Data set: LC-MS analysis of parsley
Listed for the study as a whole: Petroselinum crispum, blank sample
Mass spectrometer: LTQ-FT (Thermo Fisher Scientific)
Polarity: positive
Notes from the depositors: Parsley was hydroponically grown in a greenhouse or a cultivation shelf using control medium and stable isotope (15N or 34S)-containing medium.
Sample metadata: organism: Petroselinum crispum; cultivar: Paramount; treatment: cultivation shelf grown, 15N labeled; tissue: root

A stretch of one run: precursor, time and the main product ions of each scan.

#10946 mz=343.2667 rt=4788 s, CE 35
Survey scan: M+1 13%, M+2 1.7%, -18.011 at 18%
325.1566[100]
307.3283[3]

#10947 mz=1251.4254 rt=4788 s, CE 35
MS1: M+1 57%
797.2512[100]
1131.9438[71]
1192.1360[71]

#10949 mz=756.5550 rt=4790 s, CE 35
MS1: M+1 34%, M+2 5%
738.6298[100]
648.2766[79]
608.5294[74]
514.4942[63]
614.7073[57]
594.9076[56]
391.0973[52]
672.3160[47]
654.4356[45]
615.8226[37]

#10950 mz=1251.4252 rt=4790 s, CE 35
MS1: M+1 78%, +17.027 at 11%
761.3566[100]
947.9963[56]
931.6061[50]
854.4038[50]
664.4225[41]

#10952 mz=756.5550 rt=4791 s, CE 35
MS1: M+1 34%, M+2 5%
739.3674[100]
496.3600[40]
740.6456[23]
223.0023[21]
581.5460[18]
714.3961[15]
692.4962[15]
515.4422[15]
588.3999[13]
619.3495[13]

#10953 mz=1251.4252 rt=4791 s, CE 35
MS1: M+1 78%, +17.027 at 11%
1131.0232[100]
1121.7031[57]
887.2806[45]
1069.6202[37]
1151.5215[34]
1110.3611[32]
1233.4001[32]
889.4916[26]
1113.9169[23]

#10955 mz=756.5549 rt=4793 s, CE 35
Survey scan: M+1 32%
481.8281[100]
676.5054[79]
287.1815[76]
739.3865[70]
695.3715[69]
496.5422[66]
638.8342[52]
712.4988[49]
637.5258[48]
722.2744[45]

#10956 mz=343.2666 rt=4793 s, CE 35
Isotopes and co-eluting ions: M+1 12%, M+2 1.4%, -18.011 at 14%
325.2917[100]
307.2485[4]
247.1800[2]

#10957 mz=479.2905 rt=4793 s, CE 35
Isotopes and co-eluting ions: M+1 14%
461.3236[100]
337.3771[94]
301.2421[17]
451.2964[15]
263.3101[11]
347.1047[10]
329.3862[8]
433.2506[8]
319.2260[5]
285.2318[5]

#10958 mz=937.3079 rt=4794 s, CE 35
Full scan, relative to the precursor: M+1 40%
919.5298[100]
799.2752[58]
817.1310[47]
680.5680[41]
805.5078[30]
775.6512[27]
488.4517[27]
754.1342[27]
883.6367[26]
730.9510[25]

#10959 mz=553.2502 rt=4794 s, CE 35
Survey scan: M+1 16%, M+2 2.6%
405.2946[100]
535.2753[34]
371.1144[24]
477.1559[18]
423.2511[13]
459.2642[8]
387.2187[8]
449.2178[5]
476.5283[5]
311.1008[4]

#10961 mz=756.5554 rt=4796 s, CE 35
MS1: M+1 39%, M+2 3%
721.6204[100]
496.4514[82]
739.8737[62]
515.5451[59]
601.3468[50]
686.7312[50]
449.1532[42]
330.2850[39]
500.4272[37]
715.2017[34]

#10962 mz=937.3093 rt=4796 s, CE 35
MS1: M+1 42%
799.2376[100]
919.3399[58]
905.5346[34]
592.3741[20]
789.3115[19]
595.8427[18]
755.0781[18]
656.1244[18]
771.2392[15]
297.2216[15]

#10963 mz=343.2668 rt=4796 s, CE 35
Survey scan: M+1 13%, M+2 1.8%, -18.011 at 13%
325.3064[100]
307.3496[4]

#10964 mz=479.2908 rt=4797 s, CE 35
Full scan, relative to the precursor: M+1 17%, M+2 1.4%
461.2927[100]
337.3334[63]
301.1978[15]
451.3297[14]
347.2141[6]
285.0069[4]
419.3189[4]
417.2220[3]
435.1109[3]
396.8724[2]

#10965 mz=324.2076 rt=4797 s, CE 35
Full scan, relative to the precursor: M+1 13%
268.1318[100]
212.1193[3]

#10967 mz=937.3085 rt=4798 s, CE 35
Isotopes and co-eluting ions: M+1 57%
904.3044[100]
799.5217[78]
756.2775[50]
643.4183[47]
901.7558[39]
874.5493[39]
347.2721[39]
591.2945[39]
749.5836[36]
626.5737[36]

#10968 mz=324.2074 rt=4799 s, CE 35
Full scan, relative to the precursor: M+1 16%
268.1466[100]
212.0473[3]

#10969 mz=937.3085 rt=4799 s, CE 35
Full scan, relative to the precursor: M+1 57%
901.5872[100]
475.3964[95]
858.1777[79]
807.4730[78]
631.4627[74]
592.3458[57]
920.7062[56]
636.7902[53]
878.5781[53]
582.4155[52]

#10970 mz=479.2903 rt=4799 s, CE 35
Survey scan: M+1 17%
461.3457[100]
337.3442[96]
451.3407[22]
301.1207[16]
263.2259[9]
417.1577[6]
347.3116[5]
285.1131[5]
440.7450[4]
172.9798[3]

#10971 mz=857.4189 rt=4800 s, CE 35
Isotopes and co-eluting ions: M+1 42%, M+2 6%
839.4612[100]
695.5440[19]
727.4662[19]
838.4728[15]
709.5078[14]
547.4236[13]
825.6194[8]
781.4392[7]
677.5837[5]
726.7037[4]

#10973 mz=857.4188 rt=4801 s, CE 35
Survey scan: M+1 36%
839.5405[100]
727.4400[18]
547.2358[13]
838.6783[13]
695.5779[12]
709.4908[12]
781.2910[9]
691.3391[3]
708.8423[3]
825.5728[3]

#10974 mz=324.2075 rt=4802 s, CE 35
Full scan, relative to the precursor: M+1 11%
268.1665[100]
212.0561[3]

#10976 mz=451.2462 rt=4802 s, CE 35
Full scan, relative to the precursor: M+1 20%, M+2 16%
423.3139[100]
273.1524[97]
301.2542[42]
319.3082[30]
433.3095[27]
419.4335[5]
305.3421[3]
407.9647[2]
391.4588[2]

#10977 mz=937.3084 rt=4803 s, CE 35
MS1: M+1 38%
919.8190[100]
754.3516[41]
808.7093[40]
465.4821[29]
773.7705[29]
800.2922[29]
609.9225[26]
649.5308[26]
877.5177[24]
787.1398[24]

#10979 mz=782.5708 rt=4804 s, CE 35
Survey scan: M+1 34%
764.5461[100]
473.5259[94]
773.4764[87]
631.6617[77]
736.7892[76]
687.6442[72]
496.4957[71]
754.2733[71]
501.3881[66]
520.5389[66]

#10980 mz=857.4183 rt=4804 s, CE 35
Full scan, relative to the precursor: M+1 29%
839.5135[100]
695.3972[22]
727.3853[17]
838.5427[14]
709.3369[13]
547.4150[8]
677.5145[7]
781.5012[7]
811.6903[2]

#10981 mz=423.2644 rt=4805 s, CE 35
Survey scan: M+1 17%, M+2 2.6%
387.3800[100]
405.2362[90]
327.3636[5]
261.2918[4]
144.9961[3]
386.3207[3]
225.0965[3]
363.2908[3]

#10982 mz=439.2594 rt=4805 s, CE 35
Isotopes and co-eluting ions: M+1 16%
407.3193[100]
393.3675[63]
421.3728[41]
241.0894[18]
406.3636[16]
163.0337[10]
403.3411[8]
191.1761[7]
145.0056[7]
420.2532[6]

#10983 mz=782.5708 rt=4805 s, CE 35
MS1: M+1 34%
765.4566[100]
603.7744[33]
247.1323[31]
663.4323[30]
737.4953[29]
763.2032[25]
635.5339[23]
575.5699[22]
655.5227[20]
711.7256[20]
